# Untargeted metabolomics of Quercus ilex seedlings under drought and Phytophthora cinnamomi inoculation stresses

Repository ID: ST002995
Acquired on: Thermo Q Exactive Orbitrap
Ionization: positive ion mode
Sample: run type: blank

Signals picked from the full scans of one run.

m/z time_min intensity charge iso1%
137.0293 0.39 2.1e6 1 12
116.9857 0.40 3.5e7 1 2
102.9701 0.40 3.0e7 1 1
134.9962 0.40 1.7e7 1 2
120.9806 0.40 1.4e7 - -
182.9021 0.40 1.4e7 - -
125.9860 0.40 7.3e6 1 4
130.9650 0.40 7.0e6 - -
148.9755 0.40 6.8e6 - -
149.0119 0.40 6.1e6 - -
162.9911 0.40 5.0e6 - -
200.9469 0.40 4.0e6 - -
172.9520 0.40 3.9e6 - -
186.9675 0.40 3.2e6 - -
143.9966 0.40 3.1e6 - -
154.9414 0.40 3.0e6 - -
132.9580 0.40 2.9e6 - -
141.9584 0.40 2.9e6 - -
127.0344 0.40 2.7e6 - -
154.9071 0.40 2.6e6 - -
181.9025 0.40 2.2e6 - -
214.9624 0.40 2.0e6 - -
142.9479 0.43 3.9e6 - -
185.0416 0.43 2.8e6 1 6
140.0680 0.43 2.4e6 - -
90.9765 0.43 2.3e6 - -
144.0629 0.44 4.2e6 - -
120.9659 0.44 3.6e6 - -
122.0810 0.45 4.2e6 1 4
104.1068 0.45 4.0e6 1 5
187.0574 0.47 1.2e7 1 7
118.0861 0.47 8.2e6 1 5
203.0523 0.47 6.8e6 1 6
129.0544 0.47 4.4e6 1 7
182.1020 0.47 3.5e6 - -
263.0523 0.47 2.9e6 - -
138.0547 0.48 2.7e6 - -
215.0524 0.49 1.2e7 1 7
193.0705 0.49 9.7e6 1 8
365.1050 0.49 6.7e6 1 14
210.0969 0.49 3.8e6 1 7
111.0439 0.49 2.5e6 1 6
139.0388 0.49 2.4e6 - -
291.0472 0.49 2.1e6 - -
360.1495 0.49 2.0e6 - -
157.0493 0.49 2.0e6 - -
102.1276 0.50 1.0e7 1 6
152.0470 0.50 3.1e6 - -
194.1174 0.50 1.1e7 1 11
104.9631 0.51 3.5e6 - -
196.0027 0.51 6.3e6 1 4
118.9788 0.51 3.2e6 - -
173.0285 0.54 5.4e6 - -
116.9857 0.54 3.2e6 - -
98.9840 0.60 4.4e7 - -
177.9556 0.68 5.0e6 - -
206.0445 0.70 2.3e6 1 11
135.9452 0.70 2.8e6 - -
144.9973 0.70 2.0e6 - -
149.9608 0.71 1.7e7 1 2
172.9921 0.71 2.2e6 - -
167.9713 0.73 5.0e6 - -
114.9713 0.79 2.1e6 - -
158.9610 0.79 2.0e6 - -
172.9768 0.81 1.2e7 1 4
113.9635 0.86 2.1e6 - -
116.9857 0.90 2.2e6 - -
194.1174 0.94 2.2e6 - -
116.9857 0.96 2.3e6 - -
116.9857 0.98 2.5e6 - -
163.9764 1.04 2.5e7 - -
98.9840 1.19 3.8e7 - -
163.9764 1.19 2.7e7 - -
196.0027 1.27 3.6e6 - -
116.9857 1.27 2.8e6 - -
163.9764 1.36 2.6e7 - -
102.9701 1.36 2.3e6 - -
116.9857 1.48 2.7e6 - -
163.9764 1.56 2.6e7 - -
98.9840 1.61 3.7e7 - -
163.9764 1.61 2.5e7 - -
125.0387 1.61 2.0e6 - -
98.9840 1.66 3.6e7 - -
163.9764 1.71 2.5e7 - -
163.9764 1.83 2.4e7 - -
163.9764 1.99 2.2e7 - -
98.9840 2.05 3.8e7 - -
163.9764 2.05 2.3e7 - -
163.9764 2.15 1.9e7 - -
98.9840 2.17 3.4e7 - -
129.0544 2.28 2.9e6 - -
129.0544 2.34 2.8e6 - -
158.9611 2.41 2.3e6 1 3
129.0544 2.43 2.8e6 - -
102.9701 2.43 2.7e6 - -
135.9452 2.44 2.5e6 - -
129.0544 2.51 2.8e6 - -
163.9764 2.51 1.7e7 - -
102.9701 2.54 2.9e6 - -
98.9840 2.60 3.4e7 - -
102.9701 2.60 2.8e6 - -
116.9857 2.63 2.7e6 - -
163.9764 2.66 2.3e7 - -
98.9840 2.67 3.1e7 - -
194.1174 2.69 3.1e6 - -
98.9840 2.71 3.2e7 - -
98.9840 2.80 3.0e7 - -
134.9963 2.86 2.6e6 - -
98.9840 2.91 3.0e7 - -
177.9920 2.91 2.5e6 - -
134.9963 2.92 2.8e6 - -
134.9963 2.96 3.0e6 - -
98.9840 2.99 2.9e7 - -
134.9962 3.01 2.9e6 - -
163.9764 3.03 3.0e7 - -
98.9840 3.03 2.9e7 - -
98.9840 3.06 2.8e7 - -
134.9962 3.07 3.1e6 - -
134.9963 3.17 3.5e6 - -
163.9764 3.18 3.0e7 - -
98.9840 3.18 2.8e7 - -
134.9962 3.23 3.5e6 - -
98.9840 3.28 2.8e7 - -
98.9841 3.33 2.6e7 - -
163.9764 3.34 3.1e7 - -
134.9963 3.34 3.6e6 - -
98.9841 3.42 2.6e7 - -
116.9857 3.44 9.3e6 - -
104.9632 3.44 3.7e6 - -
134.9963 3.46 3.8e6 - -
98.9840 3.49 2.7e7 - -
163.9764 3.49 3.1e7 - -
134.9962 3.53 4.0e6 - -
116.9857 3.54 1.1e7 - -
163.9764 3.56 3.1e7 - -
98.9840 3.56 2.7e7 - -
98.9840 3.57 2.5e7 - -
163.9764 3.58 3.1e7 - -
116.9857 3.58 1.1e7 - -
98.9840 3.66 2.5e7 - -
134.9963 3.66 4.3e6 - -
116.9857 3.67 1.2e7 - -
291.0861 3.71 9.4e6 1 15
311.0522 3.71 2.6e6 1 16
134.9963 3.72 4.4e6 - -
98.9840 3.74 2.5e7 - -
134.9963 3.79 4.7e6 - -
134.9963 3.84 4.6e6 - -
98.9840 3.87 2.3e7 - -
134.9962 3.87 4.5e6 - -
163.9763 3.92 2.9e7 - -
98.9840 3.93 2.3e7 - -
134.9962 3.93 4.7e6 - -
215.9478 4.01 2.1e6 - -
98.9840 4.02 2.2e7 - -
134.9963 4.02 4.6e6 - -
130.1589 4.03 2.8e6 1 9
134.9962 4.05 4.7e6 - -
163.9764 4.08 3.1e7 - -
173.0286 4.08 5.6e6 - -
134.9963 4.08 5.1e6 - -
134.9962 4.15 5.1e6 - -
134.9963 4.18 5.1e6 - -
98.9841 4.20 2.1e7 - -
163.9764 4.21 3.0e7 - -
134.9963 4.21 5.3e6 - -
116.9857 4.22 1.7e7 - -
163.9764 4.27 2.8e7 - -
134.9963 4.27 5.0e6 - -
116.9857 4.28 1.7e7 - -
98.9840 4.29 2.2e7 - -
163.9764 4.30 2.9e7 - -
116.9857 4.30 1.8e7 - -
163.9764 4.32 2.8e7 - -
98.9840 4.32 2.1e7 - -
163.9764 4.38 2.8e7 - -
134.9963 4.38 5.6e6 - -
125.0387 4.38 4.1e6 - -
98.9840 4.39 2.1e7 - -
116.9857 4.39 1.9e7 - -
116.9857 4.42 1.9e7 - -
98.9840 4.42 2.2e7 - -
163.9764 4.49 2.8e7 - -
134.9963 4.53 5.6e6 - -
116.9857 4.54 2.0e7 - -
98.9840 4.56 2.1e7 - -
163.9764 4.58 2.8e7 - -
91.0388 4.60 2.1e6 - -
116.9857 4.61 2.0e7 - -
163.9764 4.68 2.8e7 - -
98.9840 4.69 2.1e7 - -
134.9963 4.70 5.7e6 - -
163.9764 4.73 2.8e7 - -
116.9857 4.73 2.2e7 - -
134.9963 4.76 5.9e6 - -
136.9894 4.76 3.2e6 - -
134.9963 4.84 5.9e6 - -
98.9840 4.86 1.9e7 - -
84.9595 4.92 5.2e6 - -
134.9963 4.94 5.8e6 - -
